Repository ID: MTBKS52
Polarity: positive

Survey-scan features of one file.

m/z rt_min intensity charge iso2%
568.818 4.15 2.6e1 - -
1391.247 4.15 2.1e1 - -
695.625 4.15 2.0e1 - -
1182.227 4.16 6.9e1 1 -
1131.329 4.16 4.5e1 - -
591.609 4.16 3.6e1 - -
330.554 4.16 3.1e1 - -
568.423 4.16 2.9e1 - -
1746.387 4.16 2.0e1 - -
660.084 4.16 1.5e1 - -
587.136 4.17 6.2e1 - -
664.072 4.17 5.3e1 - -
566.852 4.17 5.0e1 - -
1151.284 4.17 2.7e1 - -
154.994 4.17 1.4e1 - -
593.128 4.18 3.5e1 - -
186.957 4.18 1.8e1 - -
568.844 4.19 1.8e1 - -
933.134 4.19 1.4e1 - -
692.361 4.20 2.4e1 - -
644.299 4.20 1.8e1 - -
375.128 4.20 1.6e1 - -
158.960 4.21 5.7e1 - -
692.109 4.21 2.3e1 - -
635.224 4.22 2.1e1 - -
102.092 4.22 2.0e1 - -
141.959 4.24 5.6e1 - -
128.954 4.25 3.8e1 - -
787.224 4.25 2.5e1 - -
237.192 4.25 7.1e1 - -
597.902 4.28 6.1e1 - -
1836.394 4.28 4.2e1 1 93
633.122 4.28 3.1e1 - -
1189.323 4.29 5.6e1 - -
552.311 4.29 4.7e1 - -
623.146 4.29 1.7e1 - -
651.091 4.30 5.6e1 - -
1839.422 4.30 2.2e1 - -
646.086 4.30 1.6e1 - -
536.234 4.30 2.1e1 - -
695.085 4.32 1.3e1 - -
577.159 4.33 2.5e1 - -
566.152 4.34 6.2e1 - -
111.020 4.34 3.4e1 - -
113.965 4.35 5.7e1 - -
537.213 4.36 1.4e1 - -
115.965 4.36 1.5e1 - -
741.199 4.37 3.1e1 - -
426.029 4.38 4.6e1 - -
756.197 4.38 4.4e1 - -
202.089 4.38 4.4e1 - -
102.094 4.38 1.8e1 - -
771.208 4.40 4.5e1 - -
540.189 4.40 3.9e1 - -
337.055 4.40 3.2e1 - -
567.162 4.40 2.4e1 - -
842.133 4.40 1.8e1 - -
819.200 4.41 7.1e1 - -
1573.418 4.41 5.7e1 - -
1304.269 4.41 4.9e1 - -
771.221 4.41 3.9e1 - -
680.117 4.41 3.3e1 - -
373.243 4.41 3.1e1 - -
732.654 4.41 1.4e1 - -
1249.354 4.42 6.3e1 1 -
1464.297 4.42 3.4e1 1 -
1414.389 4.42 2.1e1 - -
143.112 4.42 1.6e1 - -
219.101 4.43 5.0e1 - -
801.194 4.43 4.5e1 - -
651.625 4.43 2.6e1 - -
663.125 4.43 2.3e1 - -
624.038 4.43 2.1e1 - -
177.056 4.43 1.6e1 - -
518.199 4.44 1.9e1 - -
209.077 4.45 2.6e1 - -
537.156 4.46 5.7e1 - -
736.753 4.47 5.3e1 - -
737.414 4.47 4.2e1 - -
155.033 4.47 2.9e1 - -
112.017 4.47 1.3e1 - -
581.168 4.48 6.0e1 - -
339.075 4.48 2.1e1 - -
566.168 4.49 2.3e1 - -
578.148 4.49 1.7e1 - -
182.986 4.49 1.2e1 - -
374.234 4.50 4.5e1 - -
771.211 4.50 2.9e1 - -
716.150 4.52 3.3e1 - -
102.091 4.52 2.8e1 - -
567.158 4.52 1.3e1 - -
715.132 4.53 6.7e1 - -
593.157 4.53 5.7e1 - -
682.140 4.53 5.7e1 - -
158.006 4.53 1.4e1 - -
111.985 4.54 1.4e1 - -
279.171 4.55 6.5e1 - -
415.101 4.55 2.4e1 - -
111.020 4.56 4.1e1 - -
186.958 4.56 2.7e1 - -
